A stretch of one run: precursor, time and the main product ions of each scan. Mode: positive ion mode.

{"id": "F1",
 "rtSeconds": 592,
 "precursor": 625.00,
 "moz": [84.960, 98.962, 100.076, 172.170, 201.047, 254.249, 279.094, 319.225, 376.294, 377.186, 411.095, 412.095, 413.092, 515.264],
 "abundance": [23.7, 15.2, 12.4, 100.0, 29.8, 36.6, 30.8, 23.3, 29.7, 25.4, 71.8, 22.5, 14.2, 22.6]}

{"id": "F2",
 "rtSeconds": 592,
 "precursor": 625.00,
 "moz": [84.960, 98.962, 100.076, 172.170, 201.047, 254.249, 278.247, 279.094, 319.225, 376.295, 377.186, 411.094, 412.095, 515.262],
 "abundance": [31.3, 21.5, 17.9, 100.0, 43.0, 37.2, 17.6, 44.6, 32.1, 30.2, 22.1, 67.7, 21.1, 26.6]}

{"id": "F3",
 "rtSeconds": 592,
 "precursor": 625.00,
 "moz": [84.960, 98.962, 100.076, 172.170, 201.047, 254.249, 278.248, 279.094, 301.076, 319.226, 355.247, 376.294, 411.094, 515.261],
 "abundance": [47.9, 36.5, 25.1, 100.0, 65.8, 35.7, 25.5, 65.5, 25.7, 51.6, 45.2, 28.3, 64.4, 35.8]}

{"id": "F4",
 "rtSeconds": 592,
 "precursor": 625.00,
 "moz": [84.960, 98.962, 100.076, 172.170, 201.047, 278.249, 279.094, 301.077, 319.224, 355.245, 371.161, 411.093, 515.262, 589.315],
 "abundance": [63.0, 49.7, 33.8, 69.7, 84.5, 36.8, 100.0, 38.1, 63.9, 75.0, 30.9, 59.0, 50.4, 36.3]}

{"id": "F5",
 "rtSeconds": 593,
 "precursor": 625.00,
 "moz": [84.960, 98.962, 100.076, 172.170, 201.047, 278.249, 279.093, 301.076, 319.225, 355.245, 371.164, 411.094, 501.261, 515.261],
 "abundance": [72.7, 48.3, 38.4, 40.7, 91.8, 36.6, 100.0, 36.9, 86.4, 94.6, 39.3, 38.0, 38.9, 37.3]}

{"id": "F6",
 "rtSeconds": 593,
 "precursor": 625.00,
 "moz": [84.960, 98.962, 100.076, 201.047, 278.249, 279.095, 290.250, 301.076, 319.225, 355.246, 371.163, 377.187, 501.263, 515.263],
 "abundance": [64.5, 48.9, 41.2, 81.1, 33.6, 85.9, 27.6, 30.0, 77.1, 100.0, 32.1, 28.5, 28.4, 33.0]}

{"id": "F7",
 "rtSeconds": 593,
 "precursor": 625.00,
 "moz": [84.960, 98.962, 100.076, 124.087, 201.047, 278.248, 279.094, 290.247, 301.077, 319.225, 355.246, 371.163, 377.187, 501.261],
 "abundance": [66.4, 56.4, 40.0, 27.2, 87.5, 38.7, 100.0, 29.2, 40.4, 79.4, 86.1, 34.7, 39.6, 34.6]}

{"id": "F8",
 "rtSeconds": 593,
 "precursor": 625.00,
 "moz": [84.960, 98.962, 100.076, 124.087, 201.047, 278.249, 279.095, 290.248, 301.075, 319.224, 355.246, 371.163, 377.186, 501.262],
 "abundance": [75.9, 59.8, 53.4, 29.2, 82.6, 47.2, 100.0, 33.7, 36.8, 87.9, 80.1, 46.6, 70.1, 28.7]}

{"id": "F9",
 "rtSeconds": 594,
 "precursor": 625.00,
 "moz": [84.960, 98.962, 100.076, 201.048, 278.250, 279.095, 290.248, 301.075, 319.225, 321.238, 355.247, 371.165, 377.186, 379.185],
 "abundance": [63.8, 50.6, 37.4, 87.5, 42.0, 93.9, 28.6, 30.0, 81.6, 25.8, 50.0, 39.8, 100.0, 36.6]}

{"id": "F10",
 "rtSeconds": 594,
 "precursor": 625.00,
 "moz": [84.960, 98.962, 100.076, 201.047, 278.249, 279.094, 290.249, 301.076, 319.225, 371.164, 377.186, 379.184, 390.301, 545.289],
 "abundance": [42.7, 33.8, 27.1, 62.4, 29.7, 59.9, 20.0, 22.3, 56.3, 28.7, 100.0, 27.8, 18.6, 24.6]}

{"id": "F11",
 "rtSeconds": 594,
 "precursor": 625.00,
 "moz": [84.960, 98.962, 100.076, 201.047, 278.248, 279.094, 301.076, 319.224, 371.163, 377.186, 378.189, 379.184, 399.273, 545.287],
 "abundance": [32.8, 25.7, 22.4, 43.3, 23.0, 44.3, 16.4, 46.8, 22.4, 100.0, 19.3, 36.3, 23.8, 19.2]}

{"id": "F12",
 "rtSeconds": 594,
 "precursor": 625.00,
 "moz": [84.960, 98.962, 100.076, 201.047, 278.248, 279.095, 319.224, 327.250, 371.163, 377.186, 378.190, 379.184, 399.272, 545.291],
 "abundance": [31.3, 23.9, 18.2, 37.6, 17.1, 38.5, 39.4, 14.4, 18.0, 100.0, 19.9, 35.0, 35.2, 18.0]}

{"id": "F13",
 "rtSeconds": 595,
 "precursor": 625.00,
 "moz": [84.960, 98.962, 100.076, 201.046, 278.248, 279.094, 319.224, 327.250, 371.163, 377.185, 378.189, 379.183, 399.271, 545.290],
 "abundance": [26.5, 21.7, 16.2, 34.5, 17.8, 37.9, 43.7, 21.6, 16.8, 100.0, 17.2, 30.2, 50.5, 16.5]}

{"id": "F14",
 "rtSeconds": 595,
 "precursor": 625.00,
 "moz": [84.960, 98.962, 201.047, 278.249, 279.094, 319.225, 324.327, 327.251, 371.164, 377.185, 378.188, 379.183, 399.272, 589.316],
 "abundance": [31.2, 25.3, 37.0, 18.5, 45.0, 49.9, 23.9, 32.4, 18.2, 100.0, 18.6, 35.4, 87.8, 19.2]}

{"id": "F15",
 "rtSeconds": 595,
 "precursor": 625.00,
 "moz": [84.960, 98.962, 100.076, 201.046, 228.233, 278.248, 279.094, 319.224, 324.327, 327.251, 377.186, 379.184, 399.272, 589.315],
 "abundance": [30.7, 29.1, 21.0, 38.1, 21.8, 22.5, 46.9, 55.5, 40.6, 44.6, 90.5, 30.5, 100.0, 24.7]}

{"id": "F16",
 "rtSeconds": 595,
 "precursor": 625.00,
 "moz": [84.960, 98.962, 100.076, 201.046, 228.233, 278.249, 279.094, 319.225, 324.327, 327.250, 377.186, 379.184, 399.272, 589.315],
 "abundance": [33.9, 24.6, 19.7, 39.6, 28.8, 21.4, 41.7, 63.3, 63.2, 50.7, 70.4, 20.4, 100.0, 30.3]}

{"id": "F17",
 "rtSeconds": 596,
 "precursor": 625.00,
 "moz": [69.994, 84.960, 98.962, 100.076, 201.047, 228.233, 278.249, 279.094, 319.226, 324.327, 327.251, 377.187, 399.273, 589.318],
 "abundance": [32.5, 100.0, 57.9, 43.0, 37.5, 35.0, 23.7, 47.3, 74.0, 90.7, 60.6, 58.8, 90.4, 34.2]}

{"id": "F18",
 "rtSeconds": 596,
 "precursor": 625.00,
 "moz": [84.960, 98.962, 100.076, 201.047, 228.234, 278.249, 279.094, 319.225, 324.326, 327.251, 377.186, 379.184, 399.272, 589.314],
 "abundance": [33.4, 30.9, 19.0, 40.8, 30.0, 22.4, 42.4, 69.1, 100.0, 57.7, 57.6, 19.0, 65.6, 31.7]}

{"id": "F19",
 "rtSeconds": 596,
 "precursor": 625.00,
 "moz": [84.960, 98.961, 100.076, 201.047, 228.233, 278.249, 279.094, 319.224, 324.327, 327.250, 377.186, 399.272, 443.299, 589.313],
 "abundance": [35.1, 31.1, 22.8, 43.0, 25.0, 22.4, 43.4, 72.9, 100.0, 52.4, 75.5, 45.0, 25.5, 30.0]}

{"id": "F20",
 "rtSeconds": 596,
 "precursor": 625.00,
 "moz": [84.960, 98.962, 100.076, 201.047, 278.248, 279.094, 319.224, 324.326, 327.250, 377.186, 379.184, 399.272, 443.299, 589.313],
 "abundance": [36.2, 36.7, 23.5, 45.8, 24.9, 56.8, 83.1, 85.7, 41.0, 100.0, 34.1, 23.6, 48.4, 22.8]}

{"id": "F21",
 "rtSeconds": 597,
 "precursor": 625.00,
 "moz": [84.960, 98.962, 100.076, 201.047, 278.248, 279.093, 301.076, 319.225, 324.327, 327.251, 377.186, 378.190, 379.184, 443.298],
 "abundance": [26.6, 24.9, 16.6, 38.5, 18.8, 41.7, 16.3, 67.0, 49.1, 30.2, 100.0, 18.1, 32.2, 60.4]}

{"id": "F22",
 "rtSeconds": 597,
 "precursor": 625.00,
 "moz": [84.960, 98.962, 105.070, 201.046, 278.249, 279.094, 319.225, 324.327, 327.250, 377.186, 378.190, 379.183, 443.298, 444.302],
 "abundance": [22.5, 21.0, 17.1, 28.6, 16.3, 32.1, 58.5, 26.3, 20.4, 100.0, 20.1, 29.7, 71.6, 16.6]}

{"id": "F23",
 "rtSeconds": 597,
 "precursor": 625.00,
 "moz": [84.960, 98.962, 105.070, 201.046, 278.248, 279.094, 319.225, 324.326, 327.250, 377.185, 378.189, 379.184, 443.298, 444.303],
 "abundance": [21.1, 24.8, 20.0, 28.2, 15.8, 32.5, 61.9, 21.6, 18.8, 100.0, 20.6, 32.3, 94.8, 22.5]}

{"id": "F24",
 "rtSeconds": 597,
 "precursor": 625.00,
 "moz": [84.960, 98.962, 105.070, 201.046, 278.248, 279.094, 319.225, 327.250, 377.186, 378.189, 379.185, 443.297, 444.302, 548.294],
 "abundance": [22.6, 22.2, 20.4, 32.7, 17.6, 34.0, 61.3, 19.8, 94.6, 18.1, 30.3, 100.0, 20.8, 17.3]}

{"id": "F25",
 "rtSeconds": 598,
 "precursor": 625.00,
 "moz": [84.960, 98.962, 105.070, 201.047, 278.249, 279.094, 290.249, 319.225, 327.250, 377.186, 379.183, 443.298, 444.302, 548.297],
 "abundance": [25.4, 22.5, 22.2, 31.5, 20.0, 34.4, 17.9, 58.2, 19.2, 73.7, 26.2, 100.0, 21.8, 19.8]}

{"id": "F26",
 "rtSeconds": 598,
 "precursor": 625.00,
 "moz": [84.960, 98.962, 105.070, 201.047, 278.248, 279.094, 319.224, 324.327, 327.251, 371.277, 377.185, 443.298, 487.324, 570.308],
 "abundance": [33.8, 36.3, 30.5, 48.2, 24.7, 49.6, 62.8, 29.1, 27.7, 29.3, 63.9, 100.0, 39.4, 23.7]}

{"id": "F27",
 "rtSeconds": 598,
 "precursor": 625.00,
 "moz": [84.960, 98.962, 105.070, 201.047, 278.249, 279.094, 319.225, 324.327, 327.250, 339.158, 371.277, 377.187, 443.298, 487.325],
 "abundance": [52.6, 48.7, 40.3, 64.6, 39.4, 72.9, 79.2, 78.2, 38.7, 53.1, 57.0, 64.3, 99.6, 100.0]}

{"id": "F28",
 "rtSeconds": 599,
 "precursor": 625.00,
 "moz": [84.960, 98.962, 105.070, 201.047, 278.249, 279.094, 319.224, 324.327, 327.251, 339.159, 371.277, 443.299, 487.325, 488.329],
 "abundance": [29.9, 31.9, 23.4, 48.0, 26.7, 53.1, 46.9, 78.5, 23.7, 52.2, 38.5, 38.7, 100.0, 20.5]}

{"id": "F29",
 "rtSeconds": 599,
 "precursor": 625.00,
 "moz": [84.960, 98.961, 105.071, 201.047, 278.248, 279.094, 319.225, 324.327, 333.140, 339.158, 371.277, 487.325, 488.328, 529.364],
 "abundance": [23.9, 22.2, 20.0, 36.4, 20.6, 42.2, 31.1, 96.5, 20.5, 55.8, 33.1, 100.0, 21.9, 22.6]}

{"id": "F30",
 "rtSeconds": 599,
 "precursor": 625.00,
 "moz": [84.960, 98.962, 201.047, 279.094, 319.224, 324.326, 325.331, 333.141, 339.158, 371.277, 487.325, 488.329, 529.365, 531.352],
 "abundance": [22.5, 23.7, 37.8, 34.3, 25.2, 100.0, 20.6, 23.6, 66.9, 23.0, 88.4, 22.2, 19.8, 22.1]}

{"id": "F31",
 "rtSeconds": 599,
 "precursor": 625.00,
 "moz": [98.962, 105.070, 201.046, 279.094, 319.225, 324.326, 333.140, 339.158, 371.163, 371.277, 487.325, 526.281, 529.364, 531.351],
 "abundance": [21.5, 24.4, 32.2, 30.5, 22.7, 100.0, 29.1, 83.8, 22.6, 20.0, 92.6, 20.7, 23.7, 41.4]}

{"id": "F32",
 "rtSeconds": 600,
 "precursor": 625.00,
 "moz": [98.962, 105.070, 201.047, 279.094, 319.224, 324.327, 333.141, 339.158, 371.163, 487.324, 504.270, 526.282, 531.351, 548.294],
 "abundance": [24.0, 33.2, 33.7, 34.3, 22.5, 90.1, 36.0, 100.0, 27.8, 71.9, 26.0, 26.8, 60.1, 26.2]}

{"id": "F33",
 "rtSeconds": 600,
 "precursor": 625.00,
 "moz": [105.070, 201.047, 279.094, 324.327, 333.140, 339.158, 371.163, 487.324, 504.270, 526.282, 526.785, 531.351, 548.295, 570.309],
 "abundance": [32.8, 30.3, 31.8, 52.4, 33.5, 100.0, 30.7, 40.3, 26.0, 28.8, 19.4, 69.3, 29.2, 25.2]}

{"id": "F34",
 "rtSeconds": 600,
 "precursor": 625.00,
 "moz": [105.070, 201.047, 279.094, 324.326, 333.141, 339.158, 371.163, 487.325, 504.270, 526.282, 531.351, 548.295, 570.309, 592.321],
 "abundance": [39.7, 31.4, 35.5, 31.1, 35.2, 100.0, 35.8, 25.4, 26.5, 36.3, 79.2, 39.4, 33.7, 23.7]}

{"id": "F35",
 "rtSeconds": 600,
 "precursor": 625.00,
 "moz": [105.070, 201.047, 279.094, 333.140, 339.159, 371.163, 526.282, 531.351, 548.295, 548.798, 570.309, 570.810, 575.378, 592.321],
 "abundance": [38.3, 28.2, 26.6, 34.5, 100.0, 42.6, 33.8, 69.8, 40.3, 23.5, 36.1, 24.0, 36.5, 30.5]}

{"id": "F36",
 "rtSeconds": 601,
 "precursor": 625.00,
 "moz": [105.070, 201.046, 279.094, 333.141, 339.158, 371.163, 415.304, 526.282, 531.351, 548.296, 570.308, 575.376, 592.321, 614.335],
 "abundance": [46.3, 28.8, 32.3, 37.1, 100.0, 56.0, 31.0, 32.4, 65.2, 43.9, 41.7, 54.0, 37.9, 31.7]}

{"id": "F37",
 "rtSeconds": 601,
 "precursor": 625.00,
 "moz": [105.070, 201.047, 279.094, 333.141, 339.158, 371.163, 415.303, 531.351, 548.295, 570.308, 575.377, 592.323, 592.824, 614.335],
 "abundance": [39.5, 29.9, 33.3, 35.1, 100.0, 64.7, 30.8, 42.3, 37.1, 43.8, 67.0, 42.0, 28.3, 34.9]}

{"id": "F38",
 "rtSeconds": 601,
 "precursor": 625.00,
 "moz": [105.070, 201.047, 227.201, 279.094, 333.141, 339.158, 371.163, 531.352, 548.295, 570.308, 575.377, 592.324, 614.333, 619.405],
 "abundance": [40.5, 31.6, 30.9, 33.8, 34.8, 100.0, 82.1, 30.0, 30.0, 36.7, 80.0, 41.5, 35.3, 38.8]}

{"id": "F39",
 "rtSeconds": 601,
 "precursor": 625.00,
 "moz": [105.070, 201.047, 227.201, 279.094, 333.140, 339.159, 365.148, 371.163, 570.309, 575.376, 592.323, 592.823, 614.335, 619.403],
 "abundance": [34.0, 34.7, 34.3, 39.8, 32.6, 100.0, 29.5, 97.9, 27.7, 78.7, 36.3, 23.6, 37.0, 60.3]}

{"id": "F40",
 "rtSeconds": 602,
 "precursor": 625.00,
 "moz": [98.962, 105.070, 201.047, 227.201, 279.094, 333.141, 339.159, 365.146, 371.163, 575.377, 592.323, 614.336, 619.404, 620.407],
 "abundance": [19.3, 21.8, 34.4, 31.0, 33.8, 22.9, 72.2, 29.1, 100.0, 56.2, 23.6, 26.4, 64.9, 18.3]}

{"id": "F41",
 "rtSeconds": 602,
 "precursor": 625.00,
 "moz": [84.960, 98.963, 201.047, 227.201, 279.094, 333.141, 339.158, 365.145, 371.163, 459.329, 575.377, 614.336, 619.403, 620.406],
 "abundance": [16.4, 19.0, 29.0, 30.8, 28.5, 19.0, 55.5, 28.3, 100.0, 21.5, 31.5, 15.8, 66.2, 19.3]}

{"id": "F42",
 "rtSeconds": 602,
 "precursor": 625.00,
 "moz": [98.962, 201.046, 227.201, 278.248, 279.094, 333.141, 339.159, 365.146, 371.163, 372.167, 459.330, 575.377, 619.403, 620.406],
 "abundance": [17.0, 24.6, 26.6, 15.0, 28.0, 15.4, 44.0, 28.6, 100.0, 17.3, 26.4, 16.9, 57.2, 16.0]}

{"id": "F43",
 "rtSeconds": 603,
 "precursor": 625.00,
 "moz": [84.960, 98.962, 201.047, 227.201, 279.094, 319.224, 339.158, 365.146, 371.163, 372.167, 424.146, 459.329, 619.403, 620.408],
 "abundance": [14.4, 17.2, 27.7, 26.6, 28.2, 12.2, 33.7, 25.2, 100.0, 16.0, 14.3, 21.6, 43.4, 14.2]}

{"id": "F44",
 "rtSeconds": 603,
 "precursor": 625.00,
 "moz": [84.960, 98.962, 201.047, 227.201, 278.249, 279.094, 319.224, 339.159, 365.146, 371.163, 372.167, 424.146, 459.329, 619.403],
 "abundance": [16.1, 18.2, 26.3, 25.2, 13.2, 28.6, 12.9, 26.2, 28.0, 100.0, 17.2, 15.2, 20.1, 29.8]}

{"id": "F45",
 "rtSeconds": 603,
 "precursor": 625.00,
 "moz": [84.960, 98.962, 201.048, 227.201, 278.248, 279.094, 290.249, 339.159, 365.145, 371.164, 372.167, 424.146, 459.330, 619.404],
 "abundance": [16.3, 16.3, 24.9, 23.6, 13.2, 27.9, 13.5, 21.5, 27.0, 100.0, 17.5, 13.0, 17.5, 15.7]}

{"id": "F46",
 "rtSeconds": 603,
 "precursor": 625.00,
 "moz": [84.960, 98.962, 100.077, 201.047, 227.202, 278.249, 279.095, 319.223, 339.159, 365.147, 371.164, 372.167, 424.146, 503.357],
 "abundance": [15.2, 17.4, 11.6, 23.6, 21.4, 12.4, 23.4, 11.7, 15.9, 25.5, 100.0, 18.2, 13.4, 14.6]}

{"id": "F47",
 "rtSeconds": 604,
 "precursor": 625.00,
 "moz": [84.960, 98.962, 100.076, 201.048, 227.201, 278.249, 279.095, 290.249, 339.159, 365.147, 371.164, 372.166, 424.146, 503.356],
 "abundance": [14.7, 17.1, 12.2, 25.0, 18.1, 15.3, 28.4, 15.2, 11.7, 26.3, 100.0, 15.3, 14.4, 19.8]}

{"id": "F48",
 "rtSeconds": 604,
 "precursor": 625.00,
 "moz": [84.960, 98.962, 100.076, 201.047, 227.200, 278.248, 279.094, 290.248, 339.160, 365.146, 371.163, 372.166, 424.146, 503.356],
 "abundance": [16.8, 20.5, 10.9, 27.0, 16.2, 13.9, 28.4, 14.5, 10.9, 27.5, 100.0, 17.5, 13.6, 19.4]}

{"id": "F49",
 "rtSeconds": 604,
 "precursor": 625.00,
 "moz": [84.960, 98.963, 100.076, 201.047, 227.202, 278.248, 279.094, 290.249, 301.077, 319.224, 365.147, 371.164, 372.168, 503.356],
 "abundance": [18.7, 23.7, 14.0, 33.1, 14.5, 16.3, 37.3, 16.2, 12.8, 12.1, 26.8, 100.0, 18.0, 18.8]}

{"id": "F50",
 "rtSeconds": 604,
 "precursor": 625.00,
 "moz": [84.960, 98.962, 100.076, 201.047, 278.249, 279.094, 290.249, 301.076, 319.224, 365.146, 371.164, 372.168, 503.356, 547.382],
 "abundance": [17.2, 25.0, 14.0, 30.5, 16.6, 32.6, 16.3, 13.1, 12.6, 29.3, 100.0, 17.1, 14.9, 16.9]}

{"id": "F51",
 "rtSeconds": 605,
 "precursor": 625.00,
 "moz": [84.960, 98.962, 100.077, 201.046, 227.201, 278.249, 279.095, 290.248, 301.076, 319.223, 365.147, 371.163, 372.167, 547.382],
 "abundance": [20.4, 23.4, 16.9, 28.0, 11.9, 16.3, 33.8, 15.4, 11.5, 12.2, 27.9, 100.0, 16.8, 20.6]}

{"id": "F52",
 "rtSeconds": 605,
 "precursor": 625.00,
 "moz": [84.960, 98.962, 100.077, 201.047, 278.249, 279.094, 290.248, 301.077, 319.223, 365.146, 371.163, 372.167, 424.146, 547.383],
 "abundance": [21.4, 23.8, 16.3, 33.0, 16.3, 37.4, 15.6, 13.5, 11.8, 31.1, 100.0, 17.1, 11.5, 23.5]}

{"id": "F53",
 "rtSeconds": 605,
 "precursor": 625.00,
 "moz": [84.960, 98.961, 100.075, 201.047, 278.249, 279.094, 290.249, 319.224, 365.145, 371.163, 372.167, 443.208, 547.382, 591.408],
 "abundance": [22.4, 25.2, 16.9, 33.8, 17.8, 34.3, 16.6, 13.1, 28.9, 100.0, 19.1, 15.7, 24.2, 12.3]}

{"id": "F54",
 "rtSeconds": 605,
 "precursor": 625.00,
 "moz": [84.960, 98.962, 100.077, 201.047, 278.249, 279.095, 290.248, 327.230, 365.147, 371.164, 372.167, 443.208, 547.383, 591.407],
 "abundance": [19.9, 25.2, 16.9, 32.4, 18.3, 36.7, 16.0, 15.3, 27.3, 100.0, 15.6, 15.3, 17.7, 17.6]}

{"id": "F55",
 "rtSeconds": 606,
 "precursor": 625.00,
 "moz": [84.960, 98.962, 100.076, 201.046, 278.249, 279.094, 290.249, 301.077, 327.230, 365.146, 371.163, 372.166, 443.207, 591.407],
 "abundance": [20.9, 27.0, 16.3, 34.1, 17.9, 32.8, 15.9, 13.1, 16.1, 27.8, 100.0, 16.7, 22.1, 18.3]}

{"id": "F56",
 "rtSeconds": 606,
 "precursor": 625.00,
 "moz": [84.960, 98.962, 100.076, 201.047, 278.248, 279.094, 290.249, 301.076, 327.229, 365.146, 371.163, 372.167, 443.208, 591.408],
 "abundance": [21.8, 26.0, 16.8, 32.3, 17.3, 33.9, 17.2, 12.0, 13.6, 27.5, 100.0, 18.3, 24.6, 17.4]}

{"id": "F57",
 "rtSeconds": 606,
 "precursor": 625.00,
 "moz": [84.960, 98.962, 100.076, 201.047, 278.249, 279.094, 290.249, 319.225, 327.229, 365.146, 371.163, 372.166, 443.207, 591.408],
 "abundance": [21.9, 29.2, 18.6, 36.8, 18.4, 36.2, 15.3, 13.8, 13.6, 28.0, 100.0, 15.4, 24.9, 16.3]}

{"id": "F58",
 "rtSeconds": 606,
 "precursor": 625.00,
 "moz": [84.960, 98.962, 100.076, 201.047, 278.249, 279.094, 290.249, 301.077, 319.225, 341.268, 365.146, 371.163, 372.167, 443.208],
 "abundance": [22.8, 30.8, 18.1, 34.8, 17.3, 41.0, 16.7, 15.4, 13.6, 12.7, 30.5, 100.0, 19.3, 26.1]}

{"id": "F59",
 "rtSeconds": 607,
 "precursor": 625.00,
 "moz": [84.960, 98.962, 100.076, 201.047, 278.248, 279.095, 290.249, 301.076, 319.224, 341.265, 365.147, 371.163, 372.166, 443.207],
 "abundance": [20.6, 28.8, 16.8, 31.8, 17.1, 35.8, 16.1, 11.0, 11.3, 12.4, 28.7, 100.0, 17.6, 23.7]}

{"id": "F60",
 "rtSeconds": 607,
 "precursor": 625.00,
 "moz": [84.960, 98.962, 100.077, 201.047, 278.249, 279.094, 290.248, 301.077, 319.225, 341.267, 365.146, 371.164, 372.167, 443.208],
 "abundance": [19.7, 27.2, 18.3, 32.7, 17.9, 39.9, 16.7, 14.5, 12.2, 13.1, 30.3, 100.0, 17.3, 27.6]}

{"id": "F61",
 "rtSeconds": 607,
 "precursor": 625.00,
 "moz": [84.960, 98.962, 100.076, 124.088, 201.047, 278.248, 279.095, 290.249, 301.075, 319.224, 365.146, 371.163, 372.168, 443.207],
 "abundance": [24.1, 29.9, 18.3, 13.3, 33.6, 18.3, 38.4, 18.5, 13.8, 13.2, 30.9, 100.0, 16.9, 23.9]}

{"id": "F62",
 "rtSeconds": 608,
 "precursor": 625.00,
 "moz": [84.960, 98.962, 100.076, 201.047, 278.248, 279.094, 290.248, 301.077, 319.225, 341.267, 365.147, 371.163, 372.167, 443.207],
 "abundance": [22.3, 27.8, 17.7, 32.8, 15.1, 33.7, 15.4, 13.8, 14.5, 14.2, 31.7, 100.0, 17.6, 19.7]}

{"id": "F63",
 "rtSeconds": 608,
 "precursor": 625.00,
 "moz": [84.960, 98.962, 100.076, 133.101, 201.047, 278.248, 279.094, 290.248, 319.223, 341.267, 365.146, 371.163, 372.166, 443.207],
 "abundance": [20.8, 28.9, 17.1, 13.1, 37.0, 18.2, 41.7, 14.1, 14.1, 15.1, 29.5, 100.0, 17.7, 18.9]}

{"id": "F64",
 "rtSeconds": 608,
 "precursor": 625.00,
 "moz": [84.960, 98.962, 100.076, 133.100, 173.133, 201.047, 278.248, 279.094, 290.249, 341.266, 365.146, 371.164, 372.168, 443.207],
 "abundance": [23.1, 31.4, 16.6, 14.1, 13.5, 29.7, 15.7, 33.3, 15.8, 13.4, 27.7, 100.0, 16.5, 15.9]}

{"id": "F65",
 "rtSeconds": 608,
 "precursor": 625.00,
 "moz": [84.960, 98.962, 100.076, 133.101, 201.047, 242.248, 278.248, 279.094, 290.248, 301.077, 365.146, 371.164, 372.167, 443.205],
 "abundance": [20.5, 28.5, 19.4, 13.9, 39.9, 14.1, 16.3, 39.6, 14.9, 14.4, 28.7, 100.0, 18.6, 13.7]}

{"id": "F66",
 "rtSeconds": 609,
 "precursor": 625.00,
 "moz": [84.960, 98.962, 100.076, 133.101, 173.133, 201.047, 242.248, 278.247, 279.094, 290.248, 365.146, 371.164, 372.167, 375.250],
 "abundance": [21.4, 26.7, 15.5, 14.3, 14.5, 31.2, 24.3, 13.0, 34.6, 13.8, 29.7, 100.0, 18.4, 15.0]}

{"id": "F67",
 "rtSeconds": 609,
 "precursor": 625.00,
 "moz": [84.960, 98.962, 100.076, 201.047, 242.248, 278.248, 279.095, 290.249, 319.225, 341.266, 365.147, 371.163, 372.167, 375.251],
 "abundance": [21.7, 30.7, 17.1, 31.1, 41.0, 14.3, 33.9, 14.1, 12.0, 12.2, 31.4, 100.0, 17.4, 17.3]}

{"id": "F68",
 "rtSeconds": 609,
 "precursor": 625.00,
 "moz": [84.960, 98.962, 100.076, 201.047, 242.248, 278.249, 279.094, 290.249, 301.076, 319.224, 365.146, 371.163, 372.167, 375.251],
 "abundance": [20.9, 26.7, 16.2, 34.3, 54.2, 17.1, 33.2, 13.6, 11.8, 13.7, 30.0, 100.0, 18.0, 17.4]}

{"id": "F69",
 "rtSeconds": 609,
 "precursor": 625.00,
 "moz": [84.960, 98.962, 100.076, 201.047, 242.248, 278.248, 279.094, 290.248, 301.076, 319.224, 365.146, 371.163, 372.167, 375.251],
 "abundance": [21.8, 29.8, 17.9, 35.0, 65.4, 12.1, 36.5, 13.8, 14.2, 11.6, 26.8, 100.0, 17.3, 19.0]}

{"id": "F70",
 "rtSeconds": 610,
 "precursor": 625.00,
 "moz": [84.960, 98.962, 100.076, 201.047, 242.248, 278.250, 279.094, 290.249, 301.075, 319.225, 365.146, 371.163, 372.167, 375.250],
 "abundance": [20.4, 28.8, 17.9, 37.5, 64.1, 16.1, 40.5, 15.6, 13.8, 13.8, 32.0, 100.0, 15.8, 19.2]}

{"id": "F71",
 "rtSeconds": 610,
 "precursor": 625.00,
 "moz": [84.960, 98.962, 100.076, 201.047, 242.249, 278.249, 279.094, 290.249, 301.076, 365.147, 371.163, 372.166, 375.251, 419.277],
 "abundance": [20.2, 30.8, 17.3, 34.7, 61.2, 14.3, 35.4, 14.4, 13.8, 30.1, 100.0, 15.3, 17.2, 14.1]}

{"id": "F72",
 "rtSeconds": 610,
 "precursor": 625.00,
 "moz": [84.960, 98.962, 100.076, 201.048, 242.248, 278.249, 279.094, 290.249, 319.224, 365.147, 371.164, 372.167, 375.250, 419.276],
 "abundance": [23.8, 31.8, 19.6, 35.3, 47.9, 15.3, 34.8, 16.5, 14.2, 30.5, 100.0, 15.8, 20.5, 16.5]}

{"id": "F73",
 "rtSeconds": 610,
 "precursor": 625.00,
 "moz": [84.960, 98.962, 100.076, 201.047, 242.248, 278.250, 279.094, 290.249, 365.146, 371.164, 372.168, 375.252, 419.277, 615.314],
 "abundance": [25.7, 36.9, 19.8, 42.7, 38.6, 17.0, 42.8, 16.0, 29.5, 100.0, 18.4, 18.0, 25.9, 17.0]}

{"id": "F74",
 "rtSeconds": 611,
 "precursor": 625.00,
 "moz": [84.960, 98.962, 100.076, 201.047, 242.249, 278.247, 279.094, 290.248, 301.077, 365.147, 371.164, 372.169, 419.276, 615.314],
 "abundance": [26.5, 41.0, 25.6, 45.4, 22.8, 17.6, 46.3, 19.3, 18.9, 28.3, 100.0, 17.4, 34.3, 21.0]}

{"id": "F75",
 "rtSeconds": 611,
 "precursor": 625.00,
 "moz": [84.960, 98.962, 100.076, 124.088, 201.048, 278.248, 279.094, 290.250, 301.076, 355.284, 365.147, 371.164, 419.277, 615.318],
 "abundance": [30.1, 43.7, 24.2, 16.8, 50.0, 23.3, 57.6, 20.9, 21.6, 17.6, 25.1, 100.0, 42.1, 27.0]}

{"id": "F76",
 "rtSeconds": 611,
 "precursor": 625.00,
 "moz": [84.960, 98.962, 100.075, 100.957, 187.113, 201.047, 278.248, 279.094, 290.248, 319.223, 365.146, 371.164, 419.277, 615.316],
 "abundance": [35.0, 50.9, 26.9, 22.1, 21.7, 53.0, 22.1, 56.6, 23.6, 21.4, 26.2, 100.0, 53.6, 30.8]}

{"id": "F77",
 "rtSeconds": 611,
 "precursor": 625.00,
 "moz": [84.960, 98.962, 100.076, 187.112, 201.047, 278.248, 279.094, 290.249, 301.077, 319.224, 365.147, 371.164, 419.278, 615.314],
 "abundance": [34.9, 53.9, 29.6, 36.9, 58.8, 23.7, 59.1, 25.4, 24.2, 23.0, 27.1, 100.0, 63.4, 32.1]}

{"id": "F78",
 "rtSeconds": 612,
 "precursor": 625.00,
 "moz": [84.960, 98.962, 100.076, 187.112, 201.047, 278.249, 279.094, 290.248, 301.076, 365.146, 371.164, 419.276, 463.303, 615.313],
 "abundance": [48.1, 64.6, 39.1, 59.3, 69.1, 30.3, 76.4, 26.9, 28.9, 24.1, 100.0, 71.8, 29.7, 34.2]}

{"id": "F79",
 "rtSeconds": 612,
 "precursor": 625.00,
 "moz": [84.960, 98.962, 100.076, 187.113, 201.047, 278.250, 279.095, 290.248, 319.225, 371.164, 419.277, 463.304, 469.122, 615.314],
 "abundance": [55.4, 69.2, 41.8, 86.0, 71.8, 31.1, 86.5, 35.6, 33.9, 100.0, 84.5, 48.3, 33.5, 39.1]}

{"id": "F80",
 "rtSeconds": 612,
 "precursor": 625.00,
 "moz": [84.960, 98.962, 100.076, 187.112, 201.047, 278.248, 279.094, 290.249, 319.225, 371.164, 419.277, 463.304, 469.123, 615.313],
 "abundance": [53.5, 78.5, 44.2, 90.1, 92.2, 32.3, 92.9, 35.6, 34.0, 100.0, 85.2, 66.4, 45.6, 32.5]}

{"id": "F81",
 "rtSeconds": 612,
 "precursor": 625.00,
 "moz": [84.960, 98.962, 100.077, 187.112, 201.047, 278.247, 279.094, 290.248, 301.077, 319.224, 371.166, 419.278, 463.304, 469.121],
 "abundance": [58.5, 79.4, 53.1, 82.7, 84.4, 36.8, 92.8, 39.2, 36.4, 38.8, 100.0, 86.6, 83.4, 64.9]}

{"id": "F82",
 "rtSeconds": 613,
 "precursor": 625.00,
 "moz": [84.960, 98.962, 100.076, 187.113, 201.047, 278.249, 279.094, 290.248, 319.225, 327.231, 371.167, 419.277, 463.303, 469.122],
 "abundance": [63.5, 89.9, 49.8, 69.4, 92.9, 36.3, 95.8, 34.6, 37.5, 36.5, 86.5, 74.0, 100.0, 66.2]}

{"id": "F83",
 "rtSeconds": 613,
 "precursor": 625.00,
 "moz": [84.960, 98.962, 100.076, 187.112, 201.047, 279.095, 290.249, 319.224, 327.230, 371.166, 419.277, 463.302, 469.122, 507.331],
 "abundance": [48.0, 85.0, 45.4, 44.1, 85.4, 83.8, 30.3, 36.0, 42.9, 60.9, 57.8, 100.0, 64.7, 35.6]}

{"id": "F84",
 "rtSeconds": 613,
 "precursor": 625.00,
 "moz": [84.960, 98.962, 100.076, 201.047, 278.249, 279.094, 290.248, 319.225, 327.231, 371.165, 419.278, 463.303, 469.121, 507.330],
 "abundance": [47.6, 72.1, 38.0, 75.7, 29.2, 78.8, 28.0, 31.7, 32.3, 47.0, 36.4, 100.0, 48.6, 43.1]}

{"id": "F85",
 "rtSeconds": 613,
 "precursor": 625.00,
 "moz": [84.960, 98.962, 100.076, 201.047, 278.249, 279.095, 301.076, 319.225, 327.231, 371.166, 419.277, 463.303, 469.122, 507.329],
 "abundance": [52.0, 68.6, 39.5, 75.6, 30.6, 83.3, 28.8, 37.1, 34.4, 40.9, 30.8, 100.0, 46.6, 59.1]}

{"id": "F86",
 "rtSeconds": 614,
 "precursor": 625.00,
 "moz": [84.960, 98.962, 100.076, 201.047, 279.094, 301.076, 319.225, 327.231, 371.166, 388.395, 463.303, 469.122, 507.330, 551.355],
 "abundance": [51.8, 70.0, 39.7, 75.0, 80.0, 31.8, 36.3, 32.5, 35.4, 41.0, 100.0, 33.9, 76.7, 30.5]}

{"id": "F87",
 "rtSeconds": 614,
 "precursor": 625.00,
 "moz": [84.960, 98.961, 100.076, 201.047, 278.249, 279.094, 290.249, 301.076, 319.224, 371.163, 388.395, 463.303, 507.329, 551.357],
 "abundance": [45.7, 65.7, 39.2, 75.4, 29.1, 80.0, 30.5, 34.4, 32.5, 38.1, 49.1, 100.0, 90.0, 38.5]}

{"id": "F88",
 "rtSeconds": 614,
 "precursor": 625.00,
 "moz": [84.960, 98.962, 100.076, 201.047, 279.094, 290.248, 301.076, 319.223, 371.165, 388.394, 463.303, 467.206, 507.330, 551.355],
 "abundance": [39.3, 67.5, 34.9, 69.0, 71.4, 24.7, 28.1, 30.5, 31.6, 50.0, 88.2, 29.8, 100.0, 52.1]}

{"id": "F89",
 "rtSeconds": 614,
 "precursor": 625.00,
 "moz": [84.960, 98.962, 100.077, 201.047, 279.093, 290.250, 319.225, 371.164, 388.395, 463.304, 507.329, 508.333, 551.355, 595.382],
 "abundance": [41.3, 64.7, 39.1, 70.3, 67.6, 27.1, 32.0, 28.0, 32.3, 77.6, 100.0, 28.4, 59.8, 29.0]}

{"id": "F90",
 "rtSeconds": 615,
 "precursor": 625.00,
 "moz": [84.960, 98.962, 100.076, 201.047, 279.094, 301.076, 319.224, 371.164, 388.394, 463.303, 467.208, 507.329, 551.355, 595.382],
 "abundance": [39.9, 61.6, 34.8, 67.4, 68.8, 25.5, 28.0, 29.3, 24.9, 55.6, 33.7, 100.0, 76.4, 36.5]}

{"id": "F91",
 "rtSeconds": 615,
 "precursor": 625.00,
 "moz": [84.960, 98.962, 100.076, 201.047, 279.094, 301.077, 319.224, 371.164, 463.303, 467.205, 507.329, 508.335, 551.355, 595.382],
 "abundance": [39.6, 55.6, 33.1, 53.3, 61.5, 24.6, 25.0, 33.7, 42.7, 34.8, 100.0, 25.5, 73.4, 45.0]}

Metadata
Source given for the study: cover crops
Study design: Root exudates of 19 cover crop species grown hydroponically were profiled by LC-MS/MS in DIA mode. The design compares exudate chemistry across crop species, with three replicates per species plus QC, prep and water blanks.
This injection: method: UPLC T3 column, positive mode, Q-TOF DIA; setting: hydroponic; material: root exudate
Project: CoverCrop RootExudates LCMS/MS DIA
Accession: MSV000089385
